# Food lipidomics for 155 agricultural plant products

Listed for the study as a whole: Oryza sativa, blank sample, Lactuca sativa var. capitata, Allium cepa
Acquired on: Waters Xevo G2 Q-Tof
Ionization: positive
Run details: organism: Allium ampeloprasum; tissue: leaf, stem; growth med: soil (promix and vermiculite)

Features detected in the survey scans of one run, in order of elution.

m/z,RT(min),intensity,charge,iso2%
675.4244,1.99,3.1e2,-,-
674.4362,1.99,1.2e3,-,-
743.4732,1.99,3.3e2,-,-
603.4246,1.99,3.2e2,-,-
840.5394,2.00,4.4e2,-,-
289.2669,2.00,3.9e2,-,-
1013.5514,2.00,4.2e2,-,-
693.4588,2.00,4.2e2,-,-
788.4828,2.00,2.8e2,-,-
581.3983,2.01,4.0e2,1,-
149.0255,2.01,3.9e2,-,-
520.3334,2.01,3.9e2,-,-
199.1681,2.01,3.1e2,-,-
743.4854,2.01,2.8e2,-,-
786.5002,2.02,1.1e3,-,-
599.4073,2.02,6.5e2,-,-
118.0864,2.02,6.3e2,-,-
300.2886,2.02,5.4e2,-,-
761.4737,2.02,3.7e2,-,-
843.5208,2.02,2.7e2,-,-
584.4291,2.02,5.6e2,-,-
617.4044,2.02,4.9e2,-,-
700.4656,2.02,4.3e2,-,-
600.4386,2.02,3.2e2,-,-
633.4012,2.03,3.5e2,-,-
190.9577,2.03,6.5e2,-,-
692.4154,2.04,9.2e2,-,-
583.4141,2.04,9.0e2,-,-
698.4581,2.04,4.7e2,-,-
170.1335,2.04,3.6e2,-,-
838.5383,2.04,2.8e2,-,-
698.4486,2.04,5.9e2,1,-
557.3812,2.04,5.0e2,-,-
581.4101,2.04,3.4e2,-,-
170.1228,2.04,3.2e2,-,-
761.4299,2.04,2.7e2,-,-
889.5266,2.05,7.3e2,-,-
129.1039,2.05,3.1e2,-,-
188.9578,2.05,9.1e2,-,-
756.4937,2.05,7.1e2,-,-
